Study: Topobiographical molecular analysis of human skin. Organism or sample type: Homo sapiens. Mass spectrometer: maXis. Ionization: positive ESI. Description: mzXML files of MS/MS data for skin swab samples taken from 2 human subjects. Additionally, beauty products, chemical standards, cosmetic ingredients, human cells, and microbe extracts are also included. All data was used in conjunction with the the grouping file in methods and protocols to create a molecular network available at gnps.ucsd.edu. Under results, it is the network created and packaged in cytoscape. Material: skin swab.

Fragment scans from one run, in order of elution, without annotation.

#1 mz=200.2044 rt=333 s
91.053 60, 102.091 126, 114.970 49, 116.102 66, 123.083 60, 139.022 63
141.161 77, 150.022 60, 155.018 60, 156.020 63, 158.962 112, 163.145 60
166.122 54, 171.016 63, 173.053 69, 186.112 60, 187.117 72, 200.201 999

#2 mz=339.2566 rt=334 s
102.065 39, 106.063 48, 147.111 37, 149.129 44, 175.152 46, 191.145 39
206.134 48, 209.079 39, 239.969 39, 253.203 37, 279.198 39, 293.023 37
300.169 40, 300.352 39, 305.104 83, 307.126 46, 317.179 27, 321.232 44
323.128 33, 337.104 999, 337.230 31

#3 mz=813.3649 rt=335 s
104.062 438, 107.087 789, 117.072 490, 121.027 403, 121.101 421, 128.062 421
155.086 911, 167.086 508, 170.110 421, 171.119 596, 195.115 701, 209.132 596
214.134 455, 251.180 999, 255.140 455, 269.945 421, 283.025 438, 311.208 631
453.227 823, 467.243 421, 479.332 561, 480.299 490, 505.609 455, 605.084 596
733.342 526, 811.364 666, 811.427 526, 811.783 421

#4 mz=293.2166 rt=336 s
91.055 194, 95.050 201, 95.086 306, 114.946 179, 117.077 209, 123.083 186
133.102 194, 139.075 194, 139.111 298, 151.112 999, 151.144 171, 152.116 313
161.095 194, 175.023 209, 177.128 507, 179.007 186, 192.116 216, 246.156 261
247.209 186, 253.143 179, 262.149 186, 266.136 186, 267.058 179, 275.200 544
275.229 201, 277.212 350, 291.076 179, 291.153 276

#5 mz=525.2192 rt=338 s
97.068 209, 143.104 219, 145.097 228, 157.084 419, 189.039 247, 195.132 219
199.137 200, 199.168 999, 201.157 200, 204.100 219, 213.111 266, 239.132 209
252.144 276, 261.103 228, 311.142 238, 319.222 209, 325.670 238, 337.410 209
364.236 219, 379.158 200, 385.136 238, 385.292 228, 413.325 200, 463.271 219
482.200 219, 483.327 209, 522.314 285, 523.325 257

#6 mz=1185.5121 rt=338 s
131.084 519, 169.097 360, 171.118 373, 195.116 373, 213.126 400, 299.187 559
303.171 506, 354.224 440, 443.269 426, 503.276 426, 684.325 360, 701.406 400
765.349 400, 825.367 600, 885.385 879, 886.383 373, 887.389 373, 945.411 386
946.406 440, 1005.428 999, 1065.432 440, 1066.458 653, 1125.483 453, 1126.475 506
1127.449 453, 1180.529 360, 1181.536 360, 1182.536 440

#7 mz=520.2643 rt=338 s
104.106 744, 105.034 300, 105.072 158, 117.092 308, 125.001 293, 145.097 158
146.091 195, 149.021 173, 163.076 999, 164.078 323, 165.040 165, 172.087 165
184.072 593, 191.015 158, 205.110 165, 206.999 158, 252.138 165, 258.130 195
279.095 165, 311.121 210, 369.126 233, 405.172 173, 432.719 188, 473.023 173
498.991 195, 502.332 263, 507.488 248, 517.319 278

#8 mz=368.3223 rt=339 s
88.075 91, 95.082 91, 105.066 91, 106.051 110, 106.086 344, 107.082 110
143.043 79, 165.165 102, 167.110 79, 179.141 83, 197.148 83, 235.201 98
255.105 87, 268.138 91, 268.161 91, 279.232 91, 281.245 95, 284.211 98
289.255 83, 307.262 999, 308.270 254, 311.181 98, 335.135 91, 348.224 87
351.254 159, 365.137 163, 365.170 95, 366.140 946

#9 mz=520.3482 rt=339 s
95.092 160, 98.984 160, 104.105 284, 105.032 254, 105.070 166, 117.091 432
125.000 585, 126.005 148, 151.081 154, 163.077 704, 164.078 236, 164.119 177
184.073 999, 184.121 142, 185.079 325, 186.077 160, 208.880 154, 221.113 148
222.139 284, 244.117 154, 258.103 213, 265.105 432, 281.182 148, 369.131 236
370.142 272, 398.215 166, 427.168 189, 498.492 154

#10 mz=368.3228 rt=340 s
95.088 104, 106.053 140, 106.086 334, 109.105 90, 115.074 108, 163.074 86
163.112 86, 167.108 86, 177.113 122, 186.058 90, 194.072 90, 195.101 118
215.157 95, 239.046 108, 264.113 104, 264.239 113, 267.156 99, 307.263 750
308.263 262, 317.271 108, 319.158 108, 343.131 99, 344.163 104, 346.150 113
351.309 99, 353.199 90, 365.135 239, 366.138 999

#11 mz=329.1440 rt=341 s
91.055 69, 104.076 72, 105.034 369, 106.038 65, 107.048 69, 119.048 271
148.906 85, 149.060 999, 150.064 88, 151.110 69, 163.075 457, 164.076 78
183.135 78, 191.015 88, 208.142 75, 229.202 78, 249.195 65, 251.126 69
265.222 75, 284.187 72, 285.277 147, 286.287 75, 292.163 78, 294.216 65
296.291 114, 296.899 78, 303.293 85, 327.157 75

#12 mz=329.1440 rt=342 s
92.059 59, 103.036 53, 105.007 59, 105.034 139, 109.102 56, 115.978 53
119.048 314, 120.054 128, 127.084 53, 137.162 64, 143.112 59, 149.060 999
151.061 53, 152.155 72, 163.075 586, 164.079 53, 189.119 64, 201.044 53
245.071 59, 253.010 53, 268.265 67, 275.197 59, 277.229 75, 294.211 56
309.091 59, 309.237 64, 327.254 88, 327.340 96

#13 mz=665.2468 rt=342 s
105.039 49, 141.114 46, 209.130 40, 226.029 40, 247.215 51, 265.141 42
269.138 42, 277.106 44, 277.172 42, 281.165 44, 300.180 44, 335.186 44
337.105 832, 337.165 46, 338.110 112, 339.121 53, 351.121 999, 352.123 247
353.072 44, 353.122 84, 393.279 40, 433.150 40, 437.172 46, 458.678 40
485.744 44, 492.705 53, 503.684 46, 663.431 65

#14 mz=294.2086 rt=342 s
95.085 89, 109.065 74, 112.038 67, 139.076 71, 139.111 78, 141.989 78
155.085 78, 181.085 71, 185.153 67, 195.132 67, 207.071 78, 212.984 67
229.079 85, 237.187 74, 237.216 50, 243.208 71, 249.232 67, 250.081 110
253.175 89, 261.216 85, 263.151 113, 275.197 71, 277.187 64, 277.218 149
294.206 999

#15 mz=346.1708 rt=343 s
91.054 201, 105.034 336, 106.042 53, 119.049 641, 121.101 95, 122.079 56
133.101 64, 137.025 56, 149.060 714, 150.062 160, 151.112 56, 155.068 64
163.075 999, 163.117 53, 164.079 285, 165.086 67, 182.931 62, 197.005 53
227.124 53, 231.100 53, 232.128 81, 265.132 62, 283.123 73, 307.175 62
314.688 64, 321.136 59, 325.663 59, 328.175 70

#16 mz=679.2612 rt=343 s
109.030 69, 133.099 53, 187.106 59, 201.047 55, 244.167 57, 259.077 55
272.233 94, 281.176 69, 299.157 53, 324.029 50, 337.104 315, 338.112 151
351.120 999, 352.124 197, 363.213 50, 365.135 441, 366.137 192, 367.132 50
368.140 50, 423.116 50, 424.344 53, 454.786 55, 520.316 55, 536.250 50
613.417 53, 641.425 55, 646.540 53, 677.388 64

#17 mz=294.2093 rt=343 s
105.033 758, 112.037 689, 127.072 758, 131.079 724, 135.116 689, 147.117 827
152.018 827, 182.074 758, 191.145 999, 193.157 827, 198.120 827, 211.056 758
211.183 654, 219.172 620, 219.969 654, 229.034 724, 237.227 724, 251.198 654
253.045 689, 253.178 792, 254.140 689, 257.189 999, 275.175 930, 275.210 861
277.177 930, 277.215 758, 278.223 448, 292.198 930

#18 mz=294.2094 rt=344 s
100.086 363, 111.118 400, 121.103 400, 123.116 363, 139.106 400, 156.080 400
163.108 472, 165.171 381, 169.057 381, 175.105 345, 181.119 363, 194.125 381
201.169 508, 213.936 345, 219.209 345, 225.196 418, 231.212 454, 238.226 436
243.217 436, 247.195 418, 247.221 363, 256.233 381, 257.119 345, 273.142 418
276.190 363, 277.220 999, 279.195 454, 283.176 491

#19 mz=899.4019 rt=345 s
105.070 132, 120.087 117, 129.072 85, 166.081 88, 167.090 79, 169.094 91
170.097 91, 171.121 139, 181.101 120, 221.129 91, 225.136 95, 229.142 79
239.132 76, 255.137 79, 277.192 123, 374.346 76, 391.251 79, 397.236 142
419.214 101, 421.348 110, 475.973 79, 479.250 129, 599.279 117, 600.273 101
659.300 88, 779.350 145, 895.442 95, 899.391 999

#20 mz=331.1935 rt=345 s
105.034 371, 106.040 39, 125.101 49, 149.027 45, 149.060 999, 150.063 131
151.066 41, 168.006 39, 171.097 39, 235.177 45, 239.246 62, 251.157 47
255.238 53, 257.218 43, 277.179 39, 289.163 64, 290.127 39, 294.216 57
303.139 39, 308.832 43, 313.205 41, 313.275 51, 314.273 41, 328.176 43
329.109 53, 329.206 29, 329.318 41, 331.189 312

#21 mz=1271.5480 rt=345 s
117.074 370, 206.108 345, 217.103 382, 243.115 308, 296.292 456, 299.168 444
313.192 308, 317.190 456, 356.180 308, 363.338 431, 470.273 333, 589.322 382
649.332 370, 791.349 333, 911.423 666, 920.224 308, 972.411 530, 1031.440 481
1033.449 308, 1091.474 974, 1092.459 715, 1118.521 321, 1151.480 900, 1152.483 580
1211.502 999, 1212.517 493, 1267.561 666, 1269.568 345

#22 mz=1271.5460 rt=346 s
147.082 305, 175.113 317, 195.112 317, 223.147 487, 235.149 378, 317.183 305
487.287 353, 589.314 305, 830.394 329, 912.403 512, 938.663 305, 971.424 695
1031.440 707, 1032.438 439, 1033.443 317, 1083.341 341, 1091.472 999, 1092.469 549
1151.487 670, 1152.494 695, 1211.512 865, 1212.517 549, 1213.508 341, 1266.576 366
1267.569 707, 1268.587 402, 1269.515 317, 1269.589 378

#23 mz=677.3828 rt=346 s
105.035 113, 116.059 63, 146.088 83, 199.118 85, 272.161 66, 294.168 63
333.200 85, 334.204 63, 337.107 487, 337.249 69, 338.107 162, 339.105 63
343.201 63, 365.136 999, 365.214 88, 366.142 270, 371.167 74, 387.243 69
408.015 74, 409.060 69, 409.263 74, 441.340 63, 469.329 66, 520.774 72
540.296 69, 643.459 63, 658.424 72, 659.414 63

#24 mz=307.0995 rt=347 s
99.047 70, 105.033 101, 108.018 76, 109.100 146, 135.078 169, 143.069 65
145.105 90, 151.110 65, 153.091 349, 155.108 68, 163.077 211, 165.091 248
171.101 115, 177.126 76, 179.111 68, 190.118 68, 191.101 107, 213.129 73
223.121 68, 225.127 73, 227.184 84, 245.192 70, 263.089 68, 263.201 149
264.201 87, 291.194 999, 292.199 172, 305.150 68

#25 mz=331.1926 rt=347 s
105.033 287, 119.049 31, 119.084 39, 125.101 32, 133.099 40, 149.061 999
150.062 86, 163.072 36, 178.999 37, 182.165 34, 195.065 31, 203.178 40
234.089 32, 239.129 32, 247.090 32, 249.257 31, 251.059 40, 255.194 36
276.240 31, 289.155 29, 296.282 36, 299.161 40, 307.192 32, 312.329 36
313.184 37, 313.275 31, 321.681 36

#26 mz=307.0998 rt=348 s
105.036 108, 107.083 69, 108.025 72, 109.098 72, 111.042 69, 135.079 75
145.112 78, 149.095 72, 149.132 69, 151.107 75, 153.093 99, 163.076 999
164.080 251, 165.094 147, 177.126 69, 179.139 75, 191.105 72, 221.923 111
223.106 87, 227.193 78, 245.190 171, 263.200 398, 273.184 162, 289.176 99
290.981 78, 291.196 589, 292.194 239, 305.208 72

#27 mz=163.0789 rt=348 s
94.871 47, 104.913 41, 105.034 999, 105.054 47, 106.036 49, 130.070 47
163.075 767

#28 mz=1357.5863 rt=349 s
106.075 111, 157.105 97, 193.096 104, 217.103 94, 227.142 87, 235.143 104
295.144 101, 668.209 84, 675.401 87, 937.419 108, 1057.455 87, 1117.482 205
1118.477 171, 1127.736 84, 1177.503 171, 1178.516 205, 1237.523 369, 1238.520 174
1239.511 115, 1240.504 87, 1297.544 254, 1298.536 191, 1299.545 84, 1353.611 122
1354.624 90, 1355.536 104, 1355.588 139, 1357.572 999

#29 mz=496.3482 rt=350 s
98.983 66, 104.107 515, 105.113 54, 108.085 46, 123.081 44, 124.999 223
166.063 88, 183.103 44, 184.072 999, 185.077 64, 193.123 46, 193.162 42
249.204 52, 261.102 44, 265.222 52, 267.160 44, 277.216 50, 279.159 48
295.968 48, 301.052 48, 325.247 48, 425.342 44, 426.132 48, 478.330 233
479.330 132, 480.142 52, 493.248 46, 493.367 44

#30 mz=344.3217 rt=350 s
97.100 81, 105.034 391, 106.048 250, 106.083 177, 108.052 77, 123.116 81
145.064 85, 163.076 999, 164.083 169, 165.083 85, 206.988 93, 216.141 77
218.147 85, 251.201 89, 259.087 97, 268.008 81, 281.165 101, 283.262 484
284.265 234, 325.204 85, 329.279 85, 342.277 64

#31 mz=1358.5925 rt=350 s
195.112 196, 207.128 248, 221.124 205, 242.109 179, 303.163 273, 313.170 222
331.219 205, 419.228 188, 435.269 188, 465.182 248, 513.305 196, 551.281 188
615.348 214, 660.364 196, 675.352 316, 923.400 196, 937.402 222, 998.461 196
1057.456 188, 1117.483 444, 1177.494 350, 1237.528 999, 1238.513 504, 1239.522 196
1297.534 743, 1298.551 436, 1299.552 401, 1302.901 188

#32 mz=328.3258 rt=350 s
107.089 57, 109.102 47, 117.055 47, 121.099 69, 123.120 50, 137.136 52
143.109 52, 149.058 88, 159.110 59, 170.110 62, 182.044 57, 223.118 64
239.102 57, 247.084 50, 280.301 118, 281.256 64, 283.109 59, 283.146 50
285.279 97, 286.285 47, 292.298 121, 293.286 57, 307.178 59, 309.150 80
310.311 999, 311.313 223, 312.324 80, 326.337 47

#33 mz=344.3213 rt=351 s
105.033 425, 106.087 406, 117.072 77, 120.933 92, 123.118 103, 138.128 84
161.964 80, 163.003 77, 163.075 999, 164.076 371, 165.084 176, 167.105 100
174.117 88, 191.070 77, 199.112 80, 215.125 88, 243.177 84, 269.086 77
273.024 96, 275.164 77, 283.233 73, 283.262 674, 284.267 119, 300.242 96
300.886 96, 324.265 77, 325.092 77, 335.703 92

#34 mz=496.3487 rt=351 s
104.106 513, 125.000 999, 126.126 291, 156.095 277, 166.066 277, 184.073 735
203.130 333, 213.117 291, 215.017 291, 224.135 319, 235.167 277, 259.083 347
264.203 333, 363.683 291, 369.236 291, 370.157 347, 393.240 291, 404.768 319
407.048 305, 410.203 347, 413.257 291, 417.329 291, 422.201 305, 438.683 319
471.192 291, 471.460 333, 478.324 458, 494.314 458

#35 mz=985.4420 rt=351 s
111.080 369, 117.070 953, 129.065 553, 133.100 446, 135.074 415, 155.084 630
157.095 369, 173.134 384, 182.085 369, 185.133 599, 187.109 369, 193.098 999
283.179 384, 303.217 692, 363.229 692, 364.236 492, 366.254 384, 425.221 384
625.289 753, 626.294 384, 641.330 400, 685.321 477, 745.344 599, 838.966 384
905.424 615, 981.485 522, 982.468 599, 983.460 384

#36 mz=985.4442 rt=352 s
99.047 93, 105.068 97, 107.061 113, 107.085 133, 117.066 93, 145.105 125
147.123 109, 163.110 97, 187.109 89, 196.122 117, 197.132 133, 205.103 105
207.117 161, 232.134 109, 233.129 101, 239.120 101, 248.032 97, 289.193 93
303.212 181, 304.221 93, 333.030 93, 365.134 105, 373.158 97, 449.190 101
640.427 93, 805.349 149, 981.479 109, 985.430 999

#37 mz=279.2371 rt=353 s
95.085 174, 107.086 145, 109.102 211, 111.080 82, 115.072 111, 123.116 330
135.116 159, 137.133 351, 145.102 74, 149.090 92, 149.132 159, 151.110 90
153.089 79, 159.118 148, 165.125 114, 173.132 122, 177.128 100, 182.125 108
187.149 98, 191.142 92, 195.138 100, 205.159 87, 209.154 214, 223.173 119
237.181 137, 243.209 87, 261.224 116, 279.233 999

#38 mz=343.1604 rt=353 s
84.958 28, 105.033 594, 106.035 46, 109.026 24, 119.038 27, 122.081 24
145.100 23, 152.904 23, 161.100 26, 162.876 26, 163.076 999, 164.078 137
165.084 29, 167.067 26, 186.131 27, 186.973 26, 209.079 23, 224.138 28
225.151 27, 281.249 27, 282.254 23, 283.261 43, 284.275 26, 298.075 32
308.211 38, 341.203 53, 341.352 49

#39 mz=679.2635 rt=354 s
146.096 22, 161.095 24, 173.135 22, 179.031 21, 229.169 24, 238.134 22
272.958 21, 277.110 22, 280.982 24, 317.180 31, 319.162 21, 334.156 21
335.188 31, 336.188 28, 337.105 999, 337.200 71, 338.109 287, 339.111 26
339.880 22, 356.762 23, 365.136 931, 366.140 287, 369.228 24, 381.193 21
511.249 24, 520.225 24, 651.768 22, 677.340 42

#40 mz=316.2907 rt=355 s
88.072 66, 105.035 172, 106.086 999, 141.090 57, 143.074 59, 149.060 829
150.064 135, 163.079 52, 168.084 49, 171.056 49, 185.083 47, 209.070 66
237.172 47, 253.276 47, 255.234 438, 256.235 81, 257.231 47, 265.002 49
279.229 59, 296.676 47, 298.276 212, 299.274 52, 314.279 39, 314.342 59

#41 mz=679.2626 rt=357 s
105.031 15, 133.064 17, 177.115 29, 177.147 16, 265.093 17, 267.155 20
307.150 17, 314.790 16, 317.183 19, 321.168 18, 337.001 16, 337.105 999
338.107 247, 339.107 29, 341.002 16, 365.135 826, 366.137 149, 367.139 16
399.188 17, 467.314 16, 471.233 20, 561.391 16, 561.768 17, 585.274 16
625.336 24, 654.333 18, 672.384 16, 677.428 17

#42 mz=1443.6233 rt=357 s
115.055 223, 151.107 244, 185.137 276, 229.100 244, 239.143 234, 336.154 234
447.190 234, 497.314 234, 530.249 223, 641.341 276, 785.343 234, 1023.459 361
1143.535 234, 1148.590 223, 1180.383 223, 1204.520 404, 1245.270 244, 1263.547 276
1323.560 584, 1324.554 383, 1325.563 329, 1327.611 234, 1383.588 531, 1384.575 999
1385.560 234, 1417.808 234, 1439.616 234, 1441.164 287

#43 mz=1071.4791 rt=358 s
120.051 387, 143.085 644, 145.100 387, 146.100 403, 173.137 644, 181.104 532
186.074 419, 195.117 548, 201.092 403, 220.123 419, 222.136 451, 223.149 564
261.171 500, 449.265 532, 531.274 451, 586.848 403, 651.307 999, 711.331 741
712.340 516, 771.358 403, 774.112 467, 891.387 419, 893.423 403, 951.415 548
1067.513 709, 1068.519 483, 1069.424 451, 1069.523 467

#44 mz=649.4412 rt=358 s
145.061 43, 146.110 46, 149.063 43, 177.110 48, 203.106 48, 223.138 44
233.083 50, 240.148 43, 261.155 43, 267.175 41, 268.183 44, 293.173 65
333.131 41, 337.106 999, 338.107 159, 339.111 43, 359.233 56, 366.174 43
407.449 46, 411.182 54, 423.742 50, 535.790 48, 542.266 52, 561.759 43
602.270 52, 607.345 43, 638.858 43, 640.915 46

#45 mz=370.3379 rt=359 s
88.076 144, 105.066 165, 106.052 144, 106.085 374, 107.093 180, 119.088 208
127.110 187, 131.083 173, 137.097 158, 139.076 194, 163.076 194, 167.139 165
181.133 180, 201.151 165, 209.116 173, 214.169 173, 244.086 173, 264.239 173
295.028 173, 309.277 999, 310.282 568, 337.278 187, 350.782 151, 351.179 201
352.282 165, 353.266 410, 368.128 165, 368.288 201

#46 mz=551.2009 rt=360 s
95.051 30, 105.034 399, 125.096 30, 141.116 25, 149.060 999, 149.161 37
150.064 92, 163.071 27, 163.094 25, 164.074 29, 181.085 26, 193.085 379
194.091 54, 227.136 37, 243.155 26, 265.216 35, 289.142 30, 337.112 26
341.102 122, 343.124 27, 378.179 26, 385.127 90, 386.131 41, 390.213 29
509.977 34, 515.321 29, 516.299 26, 537.010 26

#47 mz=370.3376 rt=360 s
95.086 242, 106.050 253, 106.087 297, 113.059 242, 143.016 242, 152.025 242
175.141 253, 189.045 242, 198.176 242, 207.208 220, 221.197 242, 237.224 209
245.144 253, 266.240 275, 273.021 209, 282.006 209, 301.303 220, 309.276 999
310.293 242, 319.303 220, 320.132 297, 326.050 264, 333.223 231, 335.054 275
337.323 154, 348.147 264, 353.266 154, 354.337 143

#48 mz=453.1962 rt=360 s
105.031 500, 131.074 521, 133.085 825, 141.111 543, 147.083 803, 159.120 608
163.105 521, 164.081 478, 169.010 521, 221.139 500, 254.141 608, 271.177 651
274.010 521, 277.217 630, 281.199 673, 303.236 521, 317.066 543, 321.236 500
348.161 847, 348.726 500, 386.749 543, 387.236 543, 387.739 565, 389.219 999
393.220 565, 442.790 521, 451.155 500, 451.313 630

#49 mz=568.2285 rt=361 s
105.033 496, 106.039 89, 137.132 75, 149.058 999, 150.063 171, 189.113 86
193.087 617, 194.093 128, 199.037 100, 211.128 75, 212.105 86, 263.706 78
293.176 82, 304.234 86, 307.279 75, 334.098 78, 341.104 749, 342.106 150
351.203 100, 359.256 78, 365.151 75, 399.247 82, 453.350 93, 549.392 86
561.029 78, 565.331 86, 566.327 164, 566.432 82

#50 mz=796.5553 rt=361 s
109.065 281, 109.989 281, 114.054 324, 118.079 338, 119.088 352, 137.132 281
149.095 310, 149.137 310, 161.130 281, 200.124 310, 223.159 338, 233.189 732
244.139 324, 277.214 506, 291.212 366, 309.181 324, 408.859 324, 416.724 324
431.158 338, 437.722 296, 487.230 338, 557.287 310, 706.318 352, 776.288 296
779.510 999, 780.506 408, 788.902 296, 793.438 310

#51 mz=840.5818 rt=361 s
118.077 468, 151.034 425, 161.095 447, 177.113 468, 184.127 447, 199.154 425
214.120 468, 227.123 468, 230.130 489, 233.192 638, 263.131 468, 277.219 574
287.017 489, 288.193 404, 292.204 425, 309.192 425, 323.145 425, 341.204 468
357.158 447, 368.239 425, 509.327 531, 548.372 468, 566.354 468, 571.204 425
639.491 468, 744.414 425, 795.416 447, 823.520 999
